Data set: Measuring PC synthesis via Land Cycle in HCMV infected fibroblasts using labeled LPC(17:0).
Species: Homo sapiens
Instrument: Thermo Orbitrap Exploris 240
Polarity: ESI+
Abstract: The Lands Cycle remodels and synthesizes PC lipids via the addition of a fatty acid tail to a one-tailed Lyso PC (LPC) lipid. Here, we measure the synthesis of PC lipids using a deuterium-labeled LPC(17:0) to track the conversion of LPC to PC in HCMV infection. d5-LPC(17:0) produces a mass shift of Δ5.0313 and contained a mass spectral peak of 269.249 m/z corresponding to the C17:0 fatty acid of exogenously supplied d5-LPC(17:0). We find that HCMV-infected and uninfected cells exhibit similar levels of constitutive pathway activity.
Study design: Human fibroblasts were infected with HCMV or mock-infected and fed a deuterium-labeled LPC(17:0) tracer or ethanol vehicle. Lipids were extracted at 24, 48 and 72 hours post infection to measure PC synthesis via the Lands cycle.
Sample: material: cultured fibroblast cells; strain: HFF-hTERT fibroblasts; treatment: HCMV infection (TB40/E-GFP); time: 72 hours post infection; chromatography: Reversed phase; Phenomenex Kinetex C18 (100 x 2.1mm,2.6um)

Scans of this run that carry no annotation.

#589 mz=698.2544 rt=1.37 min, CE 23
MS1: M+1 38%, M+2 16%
50-100%	221.0841, 295.1036, 299.0627, 666.5047
15-50%	89.0838, 370.6689, 410.2737

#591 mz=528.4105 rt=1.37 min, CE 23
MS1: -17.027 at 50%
50-100%	102.0132, 229.1867, 303.7914, 356.7970, 519.2505

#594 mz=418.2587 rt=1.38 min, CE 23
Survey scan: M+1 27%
50-100%	228.9658
15-50%	140.0409, 220.8104, 275.9149

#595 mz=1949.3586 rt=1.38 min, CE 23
50-100%	228.9678
15-50%	262.2635, 283.5992, 322.0844, 427.1333, 511.8150, 620.9208, 663.7086, 679.8265, 1619.4338, 1818.2856

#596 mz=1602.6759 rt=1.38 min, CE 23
50-100%	202.0896, 207.7138, 227.2357, 239.1437, 244.6879, 385.0075, 426.4315, 618.3935, 843.5103

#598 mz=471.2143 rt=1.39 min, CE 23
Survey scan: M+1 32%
50-100%	471.2144
15-50%	67.5801, 95.3392
0-15%	52.7707, 66.1370, 111.5927, 130.7368, 147.4232, 148.3922, 178.1038

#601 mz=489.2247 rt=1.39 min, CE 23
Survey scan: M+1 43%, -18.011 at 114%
50-100%	489.2245
0-15%	96.8915, 174.1466, 211.9598, 228.9602, 370.0858, 406.6520, 418.2929

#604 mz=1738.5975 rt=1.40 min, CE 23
50-100%	160.5126, 181.7688, 202.0894, 225.6555, 276.5086, 298.3972, 855.7644

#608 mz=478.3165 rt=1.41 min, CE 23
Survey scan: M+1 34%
50-100%	53.0285, 58.9490, 72.0824, 181.9091, 238.0072

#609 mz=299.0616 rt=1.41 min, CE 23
50-100%	108.1038, 115.8736, 222.9684, 225.1276, 239.2440, 281.0504, 299.0608

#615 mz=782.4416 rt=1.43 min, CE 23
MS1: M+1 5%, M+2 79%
50-100%	430.6965, 432.6931, 490.6521, 548.6108, 550.6072
15-50%	254.8239, 256.8205, 314.7792, 372.7381, 374.7350, 428.6989, 434.6909, 488.6548, 546.6131, 606.5685, 608.5656
0-15%	198.8625, 258.8190, 316.7768, 370.7414, 376.7333, 666.5264

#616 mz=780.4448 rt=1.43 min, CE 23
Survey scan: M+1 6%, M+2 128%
50-100%	430.6964, 432.6932, 488.6549, 490.6522, 546.6135, 548.6110
15-50%	254.8234, 256.8205, 314.7794, 370.7406, 372.7382, 428.7002, 604.5726, 606.5692
0-15%	196.8656, 198.8623, 202.0896, 312.7828, 374.7347, 486.6597, 544.6157, 664.5278

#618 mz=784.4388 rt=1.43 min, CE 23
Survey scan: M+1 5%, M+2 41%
50-100%	432.6932, 434.6907, 490.6519, 550.6080
15-50%	256.8205, 258.8179, 316.7758, 372.7375, 374.7346, 430.6963, 488.6545, 548.6104, 552.6040, 608.5649, 610.5610
0-15%	198.8627, 254.8238, 314.7801, 376.7322, 436.6895, 606.5697, 666.5247

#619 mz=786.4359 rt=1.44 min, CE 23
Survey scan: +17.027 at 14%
50-100%	432.6935, 434.6902, 550.6089, 552.6047
15-50%	256.8205, 258.8174, 316.7769, 374.7351, 376.7327, 430.6975, 436.6867, 490.6520, 548.6102, 554.6025, 608.5657, 610.5607
0-15%	82.9449, 314.7797, 318.7741, 372.7400, 612.5599, 668.5233

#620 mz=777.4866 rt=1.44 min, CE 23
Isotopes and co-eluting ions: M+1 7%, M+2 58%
50-100%	428.7009, 430.6975, 488.6555, 546.6149
15-50%	82.9450, 202.0894, 254.8250, 260.3211, 370.7414, 389.7313, 401.4433, 486.6599, 501.6004, 544.6163, 773.0665

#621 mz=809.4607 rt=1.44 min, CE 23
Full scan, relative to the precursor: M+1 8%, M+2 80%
50-100%	374.7354, 430.6954, 432.6938, 488.6534, 490.6523
15-50%	254.8239, 256.8217, 372.7390, 399.7576, 434.6925, 457.7161, 459.7125, 515.6738, 517.6718, 548.6101, 550.6074, 573.6298, 575.6309, 577.6265, 608.5684, 778.4457, 782.4436

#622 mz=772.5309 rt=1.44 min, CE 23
50-100%	159.9485, 163.0763, 202.0895, 247.1022, 397.7592, 437.9085

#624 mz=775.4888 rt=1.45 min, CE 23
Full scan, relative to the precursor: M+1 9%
50-100%	228.9662, 428.6989
15-50%	82.9449, 100.8732, 104.0701, 182.8048, 362.6563, 381.0478, 527.2397, 737.3071

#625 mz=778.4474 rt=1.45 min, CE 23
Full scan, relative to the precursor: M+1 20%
50-100%	428.6996, 430.6965, 488.6555, 546.6138
15-50%	196.8656, 254.8238, 370.7413, 372.7386, 486.6597, 544.6177, 604.5739
0-15%	228.9626, 256.8211, 283.8412, 312.7840, 314.7792, 426.6767, 459.7167, 602.5781, 662.5312, 667.1632, 698.2630

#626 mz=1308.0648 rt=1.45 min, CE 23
50-100%	780.4437, 782.4407, 784.4382
15-50%	778.4465, 786.4346
0-15%	203.0857, 664.5289, 666.5269, 956.3132, 958.3141, 960.3098, 1014.2798, 1016.2772

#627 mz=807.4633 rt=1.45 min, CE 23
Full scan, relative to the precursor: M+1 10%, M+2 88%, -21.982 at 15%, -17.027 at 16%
50-100%	372.7380, 430.6974, 457.7161, 488.6548, 490.6532, 546.6142, 548.6095
15-50%	254.8247, 256.8213, 341.7990, 374.7351, 397.7601, 399.7562, 428.6992, 432.6939, 455.7190, 459.7132, 515.6744, 517.6708, 573.6334, 606.5707, 778.4498

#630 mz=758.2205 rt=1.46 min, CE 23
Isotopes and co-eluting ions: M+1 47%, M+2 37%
50-100%	299.0617, 355.0701, 415.0368, 429.0888, 503.1078
15-50%	221.0852, 239.0954, 281.0511, 359.0294
0-15%	149.0453, 157.1020, 167.0555, 202.9879, 221.0728, 225.0429, 228.9734, 278.7174, 295.1042, 312.2452, 341.0191, 654.6752, 758.2242

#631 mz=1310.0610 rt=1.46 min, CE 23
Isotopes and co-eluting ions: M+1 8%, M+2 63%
50-100%	782.4409, 784.4382
15-50%	780.4437, 786.4347, 960.3109
0-15%	664.5271, 666.5242, 778.4435, 788.4332, 956.3196, 958.3135, 962.3081, 1016.2739, 1018.2766

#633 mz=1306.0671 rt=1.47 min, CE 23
50-100%	780.4434, 782.4409
15-50%	778.4462, 784.4376, 956.3148
0-15%	662.5319, 664.5261, 722.4862, 776.4525, 786.4346, 954.3181, 958.3145

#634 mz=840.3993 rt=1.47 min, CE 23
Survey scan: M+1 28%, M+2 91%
50-100%	780.4482, 782.4383, 784.4387
15-50%	110.8440, 195.8713, 196.8658, 198.8629, 256.8206, 430.6967, 432.6945, 548.6133, 581.6680, 672.0973, 768.8929, 778.4536, 786.4282, 803.9161, 825.9007

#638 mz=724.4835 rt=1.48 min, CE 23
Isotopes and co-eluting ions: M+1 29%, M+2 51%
50-100%	256.8204, 372.7385, 374.7348
15-50%	202.0894, 228.9701, 254.8238, 258.8180, 314.7802, 370.7391, 430.6973, 432.6937, 434.6911, 490.6521, 492.6507
0-15%	152.9152, 156.8243, 196.8663, 198.8628, 227.2188, 299.7259, 598.2797

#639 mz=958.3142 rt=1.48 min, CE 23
50-100%	548.6091, 550.6083, 664.5263, 666.5243
15-50%	202.0895, 228.9614, 256.8217, 430.6967, 432.6942, 434.6901, 488.6566, 490.6526, 492.6501, 546.6151, 606.5697, 608.5666, 668.5229, 724.4836, 782.4413, 784.4385, 787.9399
0-15%	347.7027

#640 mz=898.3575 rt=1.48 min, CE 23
50-100%	432.6958, 546.6121, 548.6121, 606.5729, 780.4434
15-50%	245.9766, 258.8178, 397.1299, 430.6962, 490.6520, 492.6516, 550.6055, 666.5226, 784.4384, 836.6932

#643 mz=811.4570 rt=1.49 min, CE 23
50-100%	228.9624, 374.7367, 432.6954, 434.6915, 459.7121, 490.6536, 492.6508, 550.6096, 780.4442, 782.4408
15-50%	202.0893, 256.8211, 258.8190, 372.7388, 517.6719, 519.6696, 548.6100, 552.6048, 577.6279, 608.5678, 610.5616, 784.4371

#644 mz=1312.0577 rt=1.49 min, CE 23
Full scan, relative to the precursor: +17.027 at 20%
50-100%	782.4413, 784.4372, 786.4351
15-50%	780.4427, 788.4307
0-15%	228.9639, 666.5236, 668.5226, 778.4515, 958.3141, 960.3121, 962.3076, 964.3080, 1016.2795, 1018.2747, 1020.2630

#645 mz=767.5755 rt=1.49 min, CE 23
50-100%	80.9480, 228.9638, 247.7445, 493.9926

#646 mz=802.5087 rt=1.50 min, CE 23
50-100%	202.0894, 364.9995, 432.6936, 661.7518, 753.0258, 761.2164
15-50%	206.8960, 281.8684, 506.2593

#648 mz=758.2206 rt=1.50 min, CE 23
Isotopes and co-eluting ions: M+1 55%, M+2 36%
50-100%	299.0619, 300.0625, 430.0897, 504.1081
15-50%	221.0848, 228.9626, 228.9756, 239.0949, 281.0511, 282.0520, 355.0706, 356.0716, 359.0276, 360.0293, 415.0369, 416.0356, 429.0888, 503.1068
0-15%	113.9053, 149.0455, 202.2122, 341.0177

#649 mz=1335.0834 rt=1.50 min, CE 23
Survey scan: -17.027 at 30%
50-100%	782.4412, 784.4389
15-50%	778.4475, 780.4432, 809.4610
0-15%	202.0895, 228.9692, 447.6646, 786.4359, 788.4357, 807.4659, 811.4575, 820.4578, 861.4117, 956.3197, 958.3139, 985.3297

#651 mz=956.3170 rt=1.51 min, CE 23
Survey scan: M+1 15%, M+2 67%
50-100%	546.6145, 548.6110, 664.5266, 666.5234
15-50%	228.9649, 256.8219, 372.7383, 374.7342, 430.6970, 432.6951, 488.6544, 490.6544, 550.6077, 604.5724, 606.5684, 608.5650, 662.5294, 780.4431, 782.4420
0-15%	254.8230, 519.6703, 849.1293

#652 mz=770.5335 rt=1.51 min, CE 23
50-100%	82.2508, 96.2869, 134.2799, 202.0895, 219.4155, 344.0623, 620.0579
15-50%	187.5136, 206.6712

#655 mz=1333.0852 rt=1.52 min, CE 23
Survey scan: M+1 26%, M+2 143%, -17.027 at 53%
50-100%	780.4429, 782.4401
15-50%	778.4500, 784.4377, 809.4624, 956.3163
0-15%	145.1005, 175.1628, 228.9663, 233.2287, 279.7328, 786.4285, 788.4298, 805.4641, 807.4650, 871.4395, 954.3174, 958.3028, 1014.2800, 1088.9341, 1129.8033, 1157.4991

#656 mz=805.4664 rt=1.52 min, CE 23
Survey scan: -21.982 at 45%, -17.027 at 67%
50-100%	488.6560, 546.6140
15-50%	143.9560, 254.8238, 256.8213, 370.7417, 372.7386, 397.7604, 428.7001, 429.0988, 430.6969, 455.7184, 457.7161, 486.6582, 513.6777, 515.6752, 573.6334, 604.5742, 631.5914
0-15%	270.2603, 399.7584, 544.6172

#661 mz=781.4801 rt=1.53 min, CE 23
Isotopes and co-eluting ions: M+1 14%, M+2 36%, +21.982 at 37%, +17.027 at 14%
50-100%	430.6944, 432.6947, 490.6524, 548.6107
15-50%	93.0619, 196.8659, 228.9681, 254.8251, 256.8213, 372.7395, 374.7361, 428.7010, 432.7311, 434.6905, 488.6564, 546.6146, 550.6078, 596.8809, 606.5695, 608.5645
0-15%	82.9450, 614.5071

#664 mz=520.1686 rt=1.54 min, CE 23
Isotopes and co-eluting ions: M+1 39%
50-100%	520.1685
0-15%	97.0709, 123.8391, 226.9576, 324.7529, 380.1078, 468.3049

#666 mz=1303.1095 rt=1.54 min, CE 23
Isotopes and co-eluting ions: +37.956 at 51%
50-100%	780.4439, 782.4412
15-50%	228.9648, 778.4498, 784.4380, 954.3214, 956.3201, 958.3156
0-15%	203.0848, 225.1247, 776.4567, 798.7947, 923.2094, 923.4512, 1210.9836

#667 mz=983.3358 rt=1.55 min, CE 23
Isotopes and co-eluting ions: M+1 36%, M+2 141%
50-100%	546.6154, 548.6117, 550.6088, 606.5696, 664.5286, 666.5251, 691.5468, 780.4460, 782.4453
15-50%	228.9615, 430.6976, 432.6927, 488.6564, 490.6527, 554.4214, 608.5698, 624.1132, 662.5344, 666.4584, 689.5535, 789.0153, 929.3572

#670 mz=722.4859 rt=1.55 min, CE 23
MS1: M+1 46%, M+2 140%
50-100%	254.8241, 256.8200, 370.7409, 372.7373, 430.6985
15-50%	81.0695, 90.0372, 108.1102, 149.8567, 151.8327, 198.8628, 203.0840, 258.8183, 289.3145, 294.7310, 374.7349, 428.7017, 432.6949, 486.6604, 488.6581, 490.6565, 595.8642

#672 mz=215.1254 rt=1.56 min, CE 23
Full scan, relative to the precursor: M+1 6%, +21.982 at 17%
50-100%	215.1253
0-15%	215.0702, 215.0891, 215.1048

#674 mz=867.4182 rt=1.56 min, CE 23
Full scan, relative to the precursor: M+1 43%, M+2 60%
50-100%	119.0281, 137.1125, 142.8164, 203.0860, 267.0605, 300.7351, 329.9944, 395.7441, 471.6756, 606.7624, 780.4461, 782.4399
15-50%	419.1053

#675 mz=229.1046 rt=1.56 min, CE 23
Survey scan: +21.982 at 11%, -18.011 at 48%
50-100%	229.1044
0-15%	75.1069, 190.2309

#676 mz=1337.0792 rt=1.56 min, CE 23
50-100%	782.4399, 784.4388, 786.4352
15-50%	780.4450, 809.4594, 811.4611
0-15%	226.1143, 359.3406, 610.8557, 788.4343, 813.4561, 956.3214, 958.3103, 960.3148

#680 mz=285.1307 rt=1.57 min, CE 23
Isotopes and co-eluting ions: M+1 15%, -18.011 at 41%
50-100%	285.1306
0-15%	59.9799, 132.8682, 175.9290

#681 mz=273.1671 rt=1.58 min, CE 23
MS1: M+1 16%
50-100%	273.1668
0-15%	273.0927, 273.1120, 273.1320

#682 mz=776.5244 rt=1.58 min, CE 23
50-100%	428.6991, 486.6579, 544.6158
15-50%	196.8657, 254.8245, 349.6784, 370.7419, 457.7164, 515.6711, 602.5759, 642.6242
0-15%	92.9402, 186.8101, 312.7816, 399.7551, 426.6743, 437.3582, 680.6404, 719.4671

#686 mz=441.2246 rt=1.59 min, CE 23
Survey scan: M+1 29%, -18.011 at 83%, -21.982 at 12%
50-100%	441.2244
0-15%	61.9370, 76.9367, 117.9691, 173.8311, 203.0854, 392.4489, 408.1192, 408.7482

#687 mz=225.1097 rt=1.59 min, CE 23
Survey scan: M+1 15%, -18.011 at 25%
50-100%	225.1098
0-15%	57.9905, 97.1334, 124.8522, 170.0656, 207.1014

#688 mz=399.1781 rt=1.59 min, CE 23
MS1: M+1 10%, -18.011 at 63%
50-100%	399.1772
0-15%	69.8931, 93.9737, 198.8607, 202.0897, 221.8973, 222.1342, 315.3318

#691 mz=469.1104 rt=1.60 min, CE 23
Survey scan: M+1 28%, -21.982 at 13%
50-100%	469.1101
0-15%	85.9438, 147.8240, 228.9607, 254.7904, 367.0527, 462.2704

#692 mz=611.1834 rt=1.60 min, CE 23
50-100%	355.0706, 356.0705
15-50%	221.0841, 258.8171
0-15%	172.0587, 239.0951, 256.8202, 299.0638, 416.0383, 490.0556, 611.1841

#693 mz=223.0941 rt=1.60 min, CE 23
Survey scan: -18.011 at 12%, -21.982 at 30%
50-100%	223.0941
0-15%	65.8882, 69.9665, 74.0951, 172.8037, 201.0503, 202.0897

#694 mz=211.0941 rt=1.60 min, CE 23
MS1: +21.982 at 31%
50-100%	211.0943
0-15%	86.9272, 157.8090, 193.0842, 193.1215

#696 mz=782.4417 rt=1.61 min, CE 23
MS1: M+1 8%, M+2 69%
50-100%	430.6962, 432.6935, 490.6511, 548.6104, 550.6074
15-50%	256.8208, 314.7798, 372.7387, 374.7361, 434.6907, 488.6551, 546.6146, 606.5721, 608.5645
0-15%	196.8657, 254.8246, 258.8188, 312.7831, 316.7778, 428.6992, 664.5282, 666.5248

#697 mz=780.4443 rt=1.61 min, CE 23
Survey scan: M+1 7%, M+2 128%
50-100%	430.6963, 432.6934, 488.6552, 490.6518, 546.6136, 548.6100
15-50%	254.8226, 256.8206, 314.7795, 372.7377, 428.6992, 604.5726, 606.5685
0-15%	196.8654, 198.8625, 202.0894, 312.7824, 370.7410, 374.7364, 486.6579, 544.6174, 664.5278

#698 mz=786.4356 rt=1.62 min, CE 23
50-100%	432.6929, 434.6909, 550.6077, 552.6052
15-50%	202.0894, 256.8211, 258.8186, 314.7801, 316.7768, 374.7362, 376.7319, 430.6971, 436.6888, 490.6518, 554.5998, 608.5658, 610.5626
0-15%	198.8627, 200.8586, 228.9626, 260.8156, 548.6135

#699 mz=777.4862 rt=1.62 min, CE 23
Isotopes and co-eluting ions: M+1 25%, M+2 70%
50-100%	428.7018, 430.6972, 486.6617, 488.6559, 546.6163
15-50%	191.0447, 200.1742, 313.1281, 349.9166, 359.7415, 370.7423, 372.7380, 424.1094, 542.2385

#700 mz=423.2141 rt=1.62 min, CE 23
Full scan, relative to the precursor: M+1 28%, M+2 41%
50-100%	423.2140
0-15%	97.8550, 134.0166, 303.1607

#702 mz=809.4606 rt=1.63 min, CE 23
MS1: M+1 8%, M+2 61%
50-100%	256.8207, 432.6927, 490.6526, 492.6506
15-50%	202.0894, 254.8236, 372.7400, 374.7361, 430.6971, 455.7174, 457.7156, 459.7127, 488.6542, 515.6735, 517.6721, 548.6111, 550.6083, 573.6339, 575.6303, 606.5690, 608.5642, 633.5921
